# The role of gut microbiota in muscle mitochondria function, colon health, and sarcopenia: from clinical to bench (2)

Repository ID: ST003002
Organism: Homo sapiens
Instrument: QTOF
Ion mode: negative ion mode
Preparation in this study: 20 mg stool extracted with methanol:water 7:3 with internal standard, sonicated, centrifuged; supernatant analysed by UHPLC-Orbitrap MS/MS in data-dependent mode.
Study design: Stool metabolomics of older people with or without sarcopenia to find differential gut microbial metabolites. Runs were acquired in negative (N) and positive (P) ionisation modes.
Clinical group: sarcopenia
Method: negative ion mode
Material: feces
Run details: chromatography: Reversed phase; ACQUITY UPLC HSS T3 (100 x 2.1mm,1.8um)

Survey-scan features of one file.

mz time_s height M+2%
405.263 422 8.7e2 -
520.908 422 3.9e2 -
364.937 422 2.8e2 -
239.164 422 6.6e2 -
468.257 422 5.8e2 -
375.216 423 4.2e2 -
495.367 424 7.3e2 -
155.144 424 7.0e2 -
569.314 424 3.4e2 -
410.230 424 7.1e2 -
554.122 424 6.1e2 -
100.927 424 3.2e2 -
470.274 425 3.9e2 -
476.262 425 3.8e2 -
377.199 425 3.4e2 -
552.125 425 7.1e2 -
783.575 425 6.8e2 -
793.433 425 5.5e2 -
485.302 425 5.0e2 -
407.279 425 4.9e2 -
669.275 425 3.1e2 -
454.279 425 2.9e2 -
317.150 426 8.5e2 -
449.325 426 8.1e2 -
512.322 426 5.9e2 -
487.318 426 5.3e2 -
317.175 427 8.0e2 -
169.160 427 2.6e2 -
495.366 428 1.3e3 -
657.326 428 8.6e2 -
537.323 428 7.4e2 -
511.362 428 4.6e2 -
498.342 428 4.0e2 -
486.316 428 5.7e2 -
514.337 428 4.9e2 -
531.298 428 3.8e2 -
499.916 428 3.2e2 -
448.305 429 8.4e2 -
529.281 429 5.0e2 -
634.887 429 3.2e2 -
